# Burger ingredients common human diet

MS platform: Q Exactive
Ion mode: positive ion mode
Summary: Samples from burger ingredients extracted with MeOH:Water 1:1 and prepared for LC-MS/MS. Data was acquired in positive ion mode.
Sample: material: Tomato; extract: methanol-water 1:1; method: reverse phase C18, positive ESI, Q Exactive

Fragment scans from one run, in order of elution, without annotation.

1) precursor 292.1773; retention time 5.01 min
Mass	INTENSITY
125.0964	12
136.0620	61
211.1692	6
292.1772	100

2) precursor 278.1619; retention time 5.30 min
Mass	INTENSITY
55.9349	11
136.0619	54
169.9330	7
183.9123	19
185.9279	4
195.9123	7
201.9227	7
203.9381	4
213.9228	100
231.9334	16
236.9388	21
278.1615	75

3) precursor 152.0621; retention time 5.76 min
Mass	INTENSITY
78.9991	7
88.0044	100
97.0097	36
100.0143	9
111.0204	12
115.9643	24
133.9748	15
138.9802	9
152.0622	52

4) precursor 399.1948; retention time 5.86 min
Mass	INTENSITY
86.0720	5
211.0954	100
229.0923	85
247.1031	29
271.0556	5
381.1753	37

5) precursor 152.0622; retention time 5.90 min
Mass	INTENSITY
78.9991	3
79.0181	1
88.0044	29
97.0097	9
100.0143	3
111.0204	5
115.9643	7
116.9724	1
133.9748	4
138.9801	4
152.0623	100

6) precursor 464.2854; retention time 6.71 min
Mass	INTENSITY
136.0620	100
139.1120	3
286.1803	4
287.1840	12
304.1909	12
305.1942	25
464.2864	33

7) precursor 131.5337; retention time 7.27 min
Mass	INTENSITY
78.9993	5
87.0042	5
88.0044	100
97.0097	36
111.0204	4
113.9639	4
115.9642	24
116.9720	4

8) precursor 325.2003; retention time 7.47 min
Mass	INTENSITY
79.0544	8
85.0286	34
95.0857	6
107.0855	7
109.0647	6
121.0649	6
123.0807	6
125.0967	6
127.0394	6
145.0496	10
271.1700	8
289.1798	15
307.1914	14
325.1989	100

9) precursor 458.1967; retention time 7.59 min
Mass	INTENSITY
55.9350	16
74.0968	9
165.9713	14
245.0477	12
248.0495	10
266.0603	24
267.0677	65
271.0647	29
284.0714	33
285.0781	100
302.0823	19
328.0981	17
340.0972	17
349.1463	82

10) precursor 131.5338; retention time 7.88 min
Mass	INTENSITY
78.9991	5
87.0042	6
88.0044	100
97.0097	38
111.0204	5
113.9639	4
115.9642	27
116.9719	5

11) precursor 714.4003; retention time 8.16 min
Mass	INTENSITY
229.0524	5
245.0475	28
257.0839	6
266.0594	15
267.0681	100
271.0632	7
284.0705	11
285.0787	26
332.1436	8
348.1395	9
349.1466	39
366.1492	8
367.1571	34
385.1677	41

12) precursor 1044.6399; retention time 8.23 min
Mass	INTENSITY
245.0476	34
266.0597	18
267.0683	100
284.0704	17
285.0786	20
332.1431	14
348.1395	14
349.1468	41
350.1537	7
366.1502	13
367.1570	43
385.1678	69
438.1695	10
478.2021	9

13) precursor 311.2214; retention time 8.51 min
Mass	INTENSITY
67.0546	32
81.0702	28
93.0700	29
95.0856	40
97.0649	30
99.0807	19
107.0855	30
109.1011	23
125.0960	36
131.0857	19
139.1115	31
275.2007	77
293.2114	71
311.2193	100

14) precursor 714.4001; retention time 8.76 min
Mass	INTENSITY
227.0374	13
245.0475	100
257.0466	7
259.0632	7
273.0424	11
275.0581	10
332.1438	19
349.1461	22
366.1513	11
367.1567	45
368.1637	8
385.1691	42
403.1769	7
413.1624	8

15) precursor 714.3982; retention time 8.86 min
Mass	INTENSITY
72.9375	5
227.0362	13
245.0475	87
257.0475	8
259.0633	6
273.0434	6
275.0581	22
332.1435	23
338.1533	6
349.1466	18
366.1494	13
367.1562	24
385.1677	100
443.1718	6

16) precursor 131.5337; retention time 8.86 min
Mass	INTENSITY
78.9992	6
87.0042	4
88.0044	100
97.0097	37
111.0205	6
113.9639	4
115.9642	25
116.9721	4

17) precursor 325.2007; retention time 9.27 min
Mass	INTENSITY
81.0704	15
93.0700	16
95.0855	29
107.0857	30
109.0649	17
109.1017	18
133.1014	17
137.0963	15
141.0551	20
263.2006	37
279.1961	34
289.1801	21
307.1910	100
325.1991	77

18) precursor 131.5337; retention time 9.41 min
Mass	INTENSITY
78.9991	5
87.0041	4
88.0044	100
97.0097	39
111.0204	6
115.9642	24
116.9720	4

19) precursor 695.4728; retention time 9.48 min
Mass	INTENSITY
195.0992	21
351.2147	100
351.2681	5
367.2458	91
383.2407	5

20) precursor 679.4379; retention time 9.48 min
Mass	INTENSITY
195.0986	5
335.1837	37
335.2211	6
351.2142	23
367.2459	100

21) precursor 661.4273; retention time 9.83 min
Mass	INTENSITY
70.0439	4
127.1606	5
331.1882	11
331.9441	6
333.2040	77
351.2150	100
468.2912	5

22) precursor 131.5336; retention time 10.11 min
Mass	INTENSITY
78.9992	5
88.0044	100
97.0097	36
111.0203	6
115.9642	24
116.9721	4

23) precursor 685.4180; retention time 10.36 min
Mass	INTENSITY
170.9951	6
174.9902	5
185.0108	14
189.0057	12
199.0264	8
203.0215	8
241.0736	7
242.0816	4
270.0763	7
371.1731	100
373.1684	5

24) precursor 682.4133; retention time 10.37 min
Mass	INTENSITY
55.9350	11
72.9376	8
90.9479	8
133.9662	8
238.0641	23
240.0811	14
256.0839	16
257.0840	12
268.0753	9
351.1619	12
352.1664	10
368.1731	70
369.1732	100
370.1796	58

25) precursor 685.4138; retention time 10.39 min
Mass	INTENSITY
146.9398	7
185.0114	13
187.0071	10
189.0049	9
191.0009	11
199.0269	14
201.0222	12
203.0221	7
205.0161	9
337.2336	7
371.1736	100
373.1683	63
437.6665	8
532.8255	7

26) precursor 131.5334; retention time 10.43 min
Mass	INTENSITY
78.9990	6
88.0044	100
97.0097	35
111.0203	9
115.9642	27
116.9722	3

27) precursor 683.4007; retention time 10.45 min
Mass	INTENSITY
158.9952	5
167.0368	15
174.9902	7
185.0102	4
189.0060	8
191.0016	4
213.0421	6
247.0486	4
275.0572	7
277.0579	5
301.0946	4
343.1430	4
369.1725	22
371.1736	100

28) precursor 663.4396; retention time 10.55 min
Mass	INTENSITY
211.0643	10
213.0802	11
229.0538	5
229.0751	55
229.0959	4
243.0905	12
247.0853	15
333.1738	8
333.2067	6
335.2196	69
351.2186	100
369.1955	44

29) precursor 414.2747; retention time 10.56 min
Mass	INTENSITY
133.0648	14
149.0599	100
313.1551	11

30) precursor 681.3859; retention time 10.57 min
Mass	INTENSITY
131.0003	23
140.9846	15
158.9953	76
170.9952	16
174.9902	33
189.0057	65
213.0422	52
230.0453	20
247.0476	55
335.2198	19
351.1472	22
369.1571	100
387.1682	59
410.1843	15

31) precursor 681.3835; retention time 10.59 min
Mass	INTENSITY
131.0007	17
158.9954	58
170.9952	15
173.0109	14
174.9907	22
189.0058	49
197.0484	15
213.0419	31
247.0473	45
335.2195	38
351.1483	12
369.1573	100
369.2265	12
387.1687	43

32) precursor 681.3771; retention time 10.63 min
Mass	INTENSITY
131.0005	17
158.9954	54
167.0380	12
174.9902	24
185.0106	11
189.0059	23
197.0470	13
213.0423	23
247.0474	36
335.2203	38
351.1463	21
369.1583	100
369.2270	16
387.1693	42

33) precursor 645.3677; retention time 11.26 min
Mass	INTENSITY
170.9948	11
174.9906	10
181.0523	12
189.0058	21
199.0267	19
201.0421	10
295.0842	14
297.0991	9
309.1005	15
317.2094	20
349.1478	9
351.1475	100
351.2505	65
369.1577	73

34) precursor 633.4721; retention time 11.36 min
Mass	INTENSITY
51.9819	4
124.9243	5
125.0212	47
137.0575	69
151.0733	8
153.0523	6
249.1828	57
319.2248	41
337.2352	100
408.4706	6

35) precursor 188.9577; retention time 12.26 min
Mass	INTENSITY
106.9047	100
147.9312	78
165.9417	11
188.9576	4

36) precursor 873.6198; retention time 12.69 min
Mass	INTENSITY
59.0499	12
111.9211	4
315.1571	5
441.2977	100
455.3137	91

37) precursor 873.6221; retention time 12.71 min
Mass	INTENSITY
51.9926	5
56.9049	4
59.0497	13
61.0778	5
67.0657	5
82.9526	6
179.2018	5
299.2124	6
441.2975	100
455.3136	95
494.8623	6

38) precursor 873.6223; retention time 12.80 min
Mass	INTENSITY
59.0496	12
184.8770	6
315.1577	6
441.2976	100
455.3130	85

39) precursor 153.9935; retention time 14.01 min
Mass	INTENSITY
80.9955	7
89.0021	32
90.0008	58
92.0060	10
98.0074	12
99.0061	19
101.0112	100
110.0165	10
112.0181	11
113.0167	26
117.9595	10
119.9572	15
135.9702	7
137.9677	9

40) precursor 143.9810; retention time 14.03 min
Mass	INTENSITY
59.0609	4
61.9284	12
79.0180	6
80.0346	6
102.9545	19
120.9651	100
143.9814	9

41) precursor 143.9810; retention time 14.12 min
Mass	INTENSITY
56.9654	13
61.0078	3
61.9283	4
70.0130	39
71.0109	3
79.0182	100
80.0161	9
82.0227	3
88.0233	31
91.0279	12
100.0332	4
102.9545	5
120.9651	26
